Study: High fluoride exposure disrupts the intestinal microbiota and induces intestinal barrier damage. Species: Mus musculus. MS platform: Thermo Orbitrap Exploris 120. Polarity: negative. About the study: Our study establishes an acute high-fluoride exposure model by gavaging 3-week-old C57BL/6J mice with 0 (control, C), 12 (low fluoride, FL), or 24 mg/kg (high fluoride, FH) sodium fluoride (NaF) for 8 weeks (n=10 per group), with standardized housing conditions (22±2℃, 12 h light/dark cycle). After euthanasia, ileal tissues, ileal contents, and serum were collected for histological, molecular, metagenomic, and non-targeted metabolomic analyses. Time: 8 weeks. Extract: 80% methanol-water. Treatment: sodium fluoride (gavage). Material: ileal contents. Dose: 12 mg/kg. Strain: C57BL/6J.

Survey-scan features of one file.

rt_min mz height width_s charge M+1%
4.18 539.2853 3.5e6 2 1 32
4.18 473.2568 3.3e6 3 1 29
4.19 297.6149 2.1e7 3 2 33
4.19 296.6161 2.8e8 4 2 32
4.19 91.0035 5.2e6 4 - -
4.19 464.3004 4.5e6 2 - -
4.20 547.2932 3.9e6 3 1 27
4.20 570.3090 4.2e6 6 - -
4.20 556.2939 3.3e6 4 1 31
4.21 594.2402 2.3e7 6 1 31
4.21 91.0034 5.5e6 2 - -
4.21 528.2631 5.4e6 3 1 37
4.21 598.2131 4.2e6 1 - -
4.21 498.2880 7.3e8 3 1 30
4.21 492.2411 4.3e6 5 - -
4.22 409.1886 7.7e6 4 - -
4.22 501.2880 9.4e6 4 - -
4.24 514.5928 5.8e6 2 - -
4.24 128.8227 3.6e6 5 - -
4.24 518.2834 1.4e7 7 - -
4.24 128.5686 3.8e6 7 - -
4.25 514.2822 5.8e9 7 1 30
4.25 515.2356 1.5e7 7 - -
4.25 938.5657 4.9e6 3 1 51
4.25 128.5720 1.2e7 7 - -
4.26 517.2821 7.3e7 7 - -
4.27 407.1734 5.0e6 7 - -
4.27 484.2738 3.3e6 7 - -
4.29 514.2631 8.0e7 2 - -
4.30 514.5854 5.6e6 3 - -
4.31 494.2566 2.1e7 6 - -
4.32 514.5929 3.5e6 1 - -
4.32 614.2080 2.4e7 4 1 43
4.32 977.5758 3.4e6 3 - -
4.33 495.2593 6.1e6 6 - -
4.33 298.1154 6.5e6 7 - -
4.33 462.2853 4.5e6 3 1 39
4.35 481.2071 9.8e6 3 1 32
4.36 393.1941 4.3e6 5 1 23
4.38 496.2727 6.7e7 4 1 30
4.38 403.2691 5.0e6 3 1 28
4.38 345.2271 6.8e6 2 1 16
4.38 531.2985 6.2e6 7 - -
4.38 327.2169 4.4e6 3 1 23
4.38 89.0242 3.6e6 80 - -
4.39 510.2523 1.2e7 4 1 34
4.39 365.2322 3.4e6 3 1 21
4.39 500.2917 7.6e6 4 - -
4.39 554.3151 3.7e6 10 - -
4.40 509.2750 5.9e6 2 1 27
4.40 467.2639 3.5e6 3 1 27
4.41 494.3109 4.2e6 2 1 27
4.43 453.2844 4.2e6 3 1 26
4.44 197.8075 5.0e6 11 - -
4.44 331.2481 2.9e7 2 1 19
4.44 269.0449 1.2e7 2 1 16
4.44 423.2860 4.0e6 2 1 21
4.44 476.3007 3.4e6 3 1 34
4.45 487.2358 4.0e6 4 1 25
4.45 528.2988 9.7e6 4 1 22
4.46 251.0953 3.5e6 5 - -
4.47 663.3734 1.1e7 3 1 41
4.47 391.1782 1.0e7 8 1 21
4.47 529.2827 7.2e6 5 - -
4.47 100.9333 5.6e6 10 - -
4.48 508.3269 3.3e6 2 1 36
4.48 545.2783 3.7e6 5 1 33
4.49 329.2325 6.2e7 3 1 19
4.49 461.7362 4.0e6 3 2 50
4.49 365.2090 3.2e6 3 1 19
4.51 195.8104 3.9e6 11 - -
4.53 464.3008 2.8e7 3 - -
4.54 453.2848 1.1e7 3 1 28
4.56 957.5045 6.1e6 3 1 51
4.56 100.9334 6.7e6 6 - -
4.57 501.3211 4.7e6 2 1 31
4.59 287.2221 1.9e7 2 1 18
4.59 100.9333 8.0e6 2 - -
4.59 425.1805 3.1e6 2 1 23
4.60 498.3354 3.9e6 5 1 26
4.60 500.2920 2.3e7 11 - -
4.60 453.2846 2.0e7 3 1 28
4.60 501.2883 6.0e6 12 1 24
4.60 498.3250 4.0e6 4 1 23
4.61 100.9333 8.6e6 1 - -
4.61 767.8745 4.2e6 3 2 84
4.61 987.5146 4.6e7 3 1 54
4.61 941.5093 1.7e7 3 1 52
4.61 977.4862 4.4e6 3 1 55
4.62 91.0035 5.2e6 10 - -
4.62 540.2993 3.7e6 5 1 33
4.63 375.1835 6.3e6 7 1 22
4.64 393.2635 4.8e6 2 1 26
4.65 703.3261 3.1e6 4 1 35
4.66 661.3578 9.0e6 3 1 40
4.67 451.2689 8.1e7 2 1 28
4.67 405.2634 6.4e7 2 1 26
4.67 904.5592 1.2e7 2 1 55
4.67 441.2400 4.7e6 2 1 29
4.67 811.5345 9.5e6 2 1 56
